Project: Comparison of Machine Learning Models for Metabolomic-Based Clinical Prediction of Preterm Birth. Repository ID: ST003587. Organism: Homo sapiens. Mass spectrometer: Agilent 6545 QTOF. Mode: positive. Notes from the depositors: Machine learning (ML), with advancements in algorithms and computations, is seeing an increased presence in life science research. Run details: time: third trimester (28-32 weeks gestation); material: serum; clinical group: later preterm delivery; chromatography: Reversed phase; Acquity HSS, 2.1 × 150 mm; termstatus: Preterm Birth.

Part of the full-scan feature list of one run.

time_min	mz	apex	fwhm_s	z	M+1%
5.19	291.111	4.1e3	11	1	14
5.19	789.444	1.1e3	3	1	33
5.19	403.738	8.8e2	4	2	46
5.19	131.085	8.4e2	4	-	-
5.19	391.193	8.0e2	3	-	-
5.20	313.125	5.3e3	3	1	14
5.20	405.207	2.1e3	8	-	-
5.20	395.225	9.0e2	3	-	-
5.20	240.120	7.0e3	3	-	-
5.20	165.102	4.9e3	3	1	9
5.20	187.084	3.9e3	3	1	18
5.20	271.060	3.7e3	3	1	11
5.20	267.156	3.6e3	3	1	17
5.20	164.104	3.2e3	3	-	-
5.20	553.317	1.1e3	5	1	28
5.20	328.140	9.4e2	4	-	-
5.20	184.133	8.6e2	3	-	-
5.21	224.125	3.6e3	3	-	-
5.21	567.297	9.7e2	6	2	65
5.21	249.109	3.9e3	4	1	13
5.21	285.130	2.8e3	5	-	-
5.21	222.110	8.8e2	4	-	-
5.21	430.299	8.1e2	6	-	-
5.23	167.106	1.8e3	4	-	-
5.23	282.159	7.1e3	3	1	15
5.23	135.044	8.5e2	4	-	-
5.24	282.123	5.2e3	3	-	-
5.24	208.130	2.1e3	4	1	16
5.24	589.310	1.0e3	5	2	57
5.25	217.106	4.4e3	4	1	11
5.25	173.080	1.3e3	3	-	-
5.25	403.192	1.1e3	3	-	-
5.25	148.543	1.0e3	4	-	-
5.25	312.143	9.8e2	4	-	-
5.25	255.120	5.6e3	4	1	13
5.25	207.158	3.5e3	11	-	-
5.25	123.057	2.8e3	11	-	-
5.25	346.151	1.1e3	5	-	-
5.26	243.119	4.7e3	5	1	12
5.26	717.757	4.4e3	3	2	73
5.26	709.775	5.9e3	4	2	67
5.26	698.784	5.9e3	3	2	62
5.26	720.766	3.8e3	3	2	73
5.27	428.229	2.5e3	3	2	41
5.27	130.123	2.3e3	4	-	-
5.27	316.172	1.8e3	5	-	-
5.27	386.240	1.4e3	5	1	24
5.29	295.150	1.9e3	13	-	-
5.30	383.202	2.8e3	4	1	21
5.30	210.146	1.1e3	3	-	-
5.30	227.089	2.0e3	4	-	-
5.30	172.133	1.0e3	3	-	-
5.30	497.308	8.8e2	7	-	-
5.31	353.119	2.8e3	3	1	16
5.31	429.171	2.4e3	6	1	18
5.31	611.323	1.0e3	6	2	67
5.32	327.140	1.2e3	7	-	-
5.33	450.242	2.7e3	3	2	32
5.34	449.234	1.5e3	7	-	-
5.34	287.124	1.1e3	4	-	-
5.34	479.281	6.8e3	6	1	21
5.34	186.148	1.3e3	4	-	-
5.34	376.164	1.0e3	3	-	-
5.35	321.130	3.3e3	7	-	-
5.35	231.023	1.5e3	3	-	-
5.35	236.125	9.7e2	4	-	-
5.35	633.336	9.5e2	5	-	-
5.36	265.104	1.3e3	5	-	-
5.37	245.114	3.0e3	3	1	14
5.38	293.135	1.5e3	9	1	19
5.38	275.088	8.6e2	6	-	-
5.39	447.218	1.1e3	3	1	31
5.39	240.193	5.3e3	3	1	12
5.39	215.065	2.3e3	10	1	14
5.39	209.048	1.1e3	10	-	-
5.39	272.148	8.6e2	3	-	-
5.40	472.255	1.7e3	3	2	48
5.40	655.348	9.9e2	4	2	66
5.41	277.140	1.5e3	8	-	-
5.41	153.090	1.3e3	12	-	-
5.41	280.174	1.1e3	3	-	-
5.41	219.099	4.8e3	3	1	11
5.41	418.186	1.6e3	3	1	26
5.41	263.148	1.3e3	3	-	-
5.41	113.059	9.9e2	4	-	-
5.41	167.038	8.2e2	9	-	-
5.42	197.116	2.0e3	3	-	-
5.42	331.171	1.4e3	12	-	-
5.42	223.093	3.0e3	9	-	-
5.43	638.723	3.5e3	4	2	59
5.43	619.750	3.5e3	4	2	61
5.43	366.180	1.6e3	5	-	-
5.44	523.307	4.4e3	7	1	20
5.44	237.110	2.4e3	6	-	-
5.44	630.740	1.5e3	4	2	72
5.44	369.150	1.4e3	3	-	-
5.44	197.078	1.3e3	4	-	-
5.44	493.260	9.9e2	8	-	-
5.45	209.114	4.4e3	4	1	14
5.45	163.133	4.1e3	4	1	9
5.45	247.087	1.3e3	4	-	-
5.45	101.043	9.6e2	3	-	-
5.46	376.200	1.2e3	4	1	32
5.46	494.267	1.7e3	3	2	33
5.46	221.078	1.4e3	5	-	-
5.47	223.169	4.3e3	3	1	15
5.47	241.104	2.3e3	5	-	-
5.47	279.119	2.0e3	8	-	-
5.48	346.151	2.2e3	3	1	24
5.48	241.203	1.5e3	4	2	28
5.48	312.177	1.1e3	3	-	-
5.48	213.049	9.0e2	3	-	-
5.49	191.067	5.4e3	4	1	9
5.49	287.145	3.8e3	4	1	12
5.49	282.205	1.1e3	4	-	-
5.49	386.240	8.2e2	3	-	-
5.49	400.288	8.0e2	9	-	-
5.50	123.080	2.0e3	5	-	-
5.50	249.145	8.7e2	4	-	-
5.50	125.541	1.3e3	6	-	-
5.51	406.248	2.3e3	8	1	16
5.51	180.033	1.2e3	3	-	-
5.51	125.096	1.0e3	12	-	-
5.51	273.168	4.3e3	4	1	17
5.51	262.237	3.5e3	3	1	12
5.51	309.166	1.8e3	8	1	18
5.51	208.086	1.3e3	3	2	25
5.51	491.244	9.7e2	3	-	-
5.51	415.162	8.7e2	2	-	-
5.52	211.094	4.8e3	3	1	12
5.52	134.546	3.2e3	4	-	-
5.52	227.059	3.0e3	4	1	13
5.52	223.130	2.6e3	10	-	-
5.52	139.006	1.6e3	3	-	-
5.52	282.167	1.3e3	6	-	-
5.52	268.084	8.8e2	4	-	-
5.52	233.075	2.2e3	4	1	17
5.52	171.102	1.6e3	4	-	-
5.52	516.282	1.3e3	3	2	51
5.52	191.115	1.2e3	7	-	-
5.52	284.219	9.6e2	3	-	-
5.54	567.333	2.4e3	6	1	28
5.54	277.102	9.5e2	5	-	-
5.54	156.560	9.5e2	4	-	-
5.54	497.308	8.4e2	5	-	-
5.55	215.127	2.0e3	4	-	-
5.55	233.137	1.1e3	4	-	-
5.55	234.205	2.2e3	3	1	16
5.55	216.195	1.0e3	3	-	-
5.55	272.154	8.7e2	19	-	-
5.56	375.197	1.7e3	9	-	-
5.56	176.104	8.7e2	4	-	-
5.57	538.293	1.1e3	4	2	54
5.58	235.153	2.1e3	5	-	-
5.58	198.148	1.9e3	4	-	-
5.58	208.034	1.3e3	4	-	-
5.58	137.054	8.1e2	5	-	-
5.58	296.175	3.9e3	3	-	-
5.58	305.098	1.3e3	4	-	-
5.58	206.114	1.2e3	4	-	-
5.59	160.991	3.3e3	3	-	-
5.59	197.115	2.0e3	5	-	-
5.59	101.059	1.8e3	7	-	-
5.59	202.017	1.7e3	3	-	-
5.59	329.155	1.2e3	12	1	22
5.59	231.170	1.0e3	4	-	-
5.59	297.174	8.6e2	4	-	-
5.61	331.150	2.6e3	4	1	15
5.62	249.109	6.4e3	10	1	11
5.62	155.106	1.1e3	5	-	-
5.62	345.187	5.6e3	4	1	16
5.62	271.114	4.7e3	5	1	12
5.62	285.166	3.8e3	3	1	14
5.62	235.093	1.1e3	10	-	-
5.63	213.110	2.6e3	5	-	-
5.63	221.077	2.6e3	4	-	-
5.63	135.554	2.5e3	4	-	-
5.63	238.141	2.3e3	4	-	-
5.63	611.359	1.4e3	7	-	-
5.63	210.102	3.0e3	3	2	20
5.63	131.001	2.9e3	4	-	-
5.63	99.080	1.5e3	3	-	-
5.63	444.315	8.3e2	10	-	-
5.64	275.079	3.1e3	3	1	11
5.64	217.081	2.3e3	5	1	17
5.64	172.028	1.2e3	4	-	-
5.64	126.548	1.1e3	5	-	-
5.64	191.128	1.1e3	3	-	-
5.64	208.130	3.5e3	8	1	13
5.64	109.101	1.9e3	6	-	-
5.64	282.170	1.3e3	4	-	-
5.64	292.069	1.2e3	3	-	-
5.64	337.124	9.1e2	5	-	-
5.65	167.118	3.1e3	4	1	12
5.65	265.140	3.0e3	5	1	16
5.65	307.150	2.7e3	6	1	19
5.65	419.223	1.7e3	9	1	27
5.65	186.222	1.4e3	4	-	-
5.67	303.119	1.1e3	4	-	-
5.67	127.112	9.7e2	5	-	-
